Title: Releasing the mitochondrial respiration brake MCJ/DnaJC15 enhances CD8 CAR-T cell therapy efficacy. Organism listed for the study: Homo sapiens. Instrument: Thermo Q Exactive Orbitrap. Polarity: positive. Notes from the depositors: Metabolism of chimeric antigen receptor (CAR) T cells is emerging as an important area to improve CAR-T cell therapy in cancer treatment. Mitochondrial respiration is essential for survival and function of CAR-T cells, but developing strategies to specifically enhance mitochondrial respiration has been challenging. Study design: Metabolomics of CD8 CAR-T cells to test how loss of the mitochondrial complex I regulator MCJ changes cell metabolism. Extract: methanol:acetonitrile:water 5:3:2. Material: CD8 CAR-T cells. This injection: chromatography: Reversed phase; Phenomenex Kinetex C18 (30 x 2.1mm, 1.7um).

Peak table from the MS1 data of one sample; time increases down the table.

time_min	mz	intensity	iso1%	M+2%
0.04	140.982	1.7e4	-	-
0.05	149.961	1.9e4	-	-
0.06	187.046	1.7e4	-	-
0.07	239.201	1.4e4	-	-
0.08	150.055	1.9e4	-	-
0.09	207.138	1.8e4	-	-
0.09	205.009	1.3e4	-	-
0.10	182.994	1.9e4	-	-
0.10	128.082	1.8e4	-	-
0.10	292.926	1.4e4	-	-
0.10	191.935	1.4e4	-	-
0.10	202.107	1.3e4	-	-
0.11	225.015	1.7e4	-	-
0.11	105.033	1.6e4	-	-
0.11	210.097	1.5e4	-	-
0.13	158.081	1.1e5	-	-
0.13	123.040	2.1e5	-	-
0.13	110.009	1.2e5	-	-
0.14	503.157	1.1e5	-	-
0.15	428.827	1.8e5	-	-
0.15	306.823	2.2e5	-	-
0.15	486.734	2.1e5	-	-
0.15	412.738	2.1e5	-	-
0.15	418.746	2.1e5	-	-
0.15	166.934	1.9e5	-	-
0.15	366.913	1.7e5	-	-
0.16	358.999	2.3e5	-	-
0.16	274.792	2.2e5	-	-
0.16	214.836	1.9e5	-	-
0.16	330.065	1.8e5	-	-
0.16	776.982	2.3e5	-	-
0.16	694.770	2.2e5	-	-
0.16	472.694	2.2e5	-	-
0.16	495.909	2.2e5	-	-
0.16	178.059	2.1e5	-	-
0.16	388.712	1.7e5	-	-
0.16	157.134	1.7e5	-	-
0.16	592.830	1.6e5	-	-
0.16	507.177	1.6e5	-	-
0.17	520.895	2.2e5	-	-
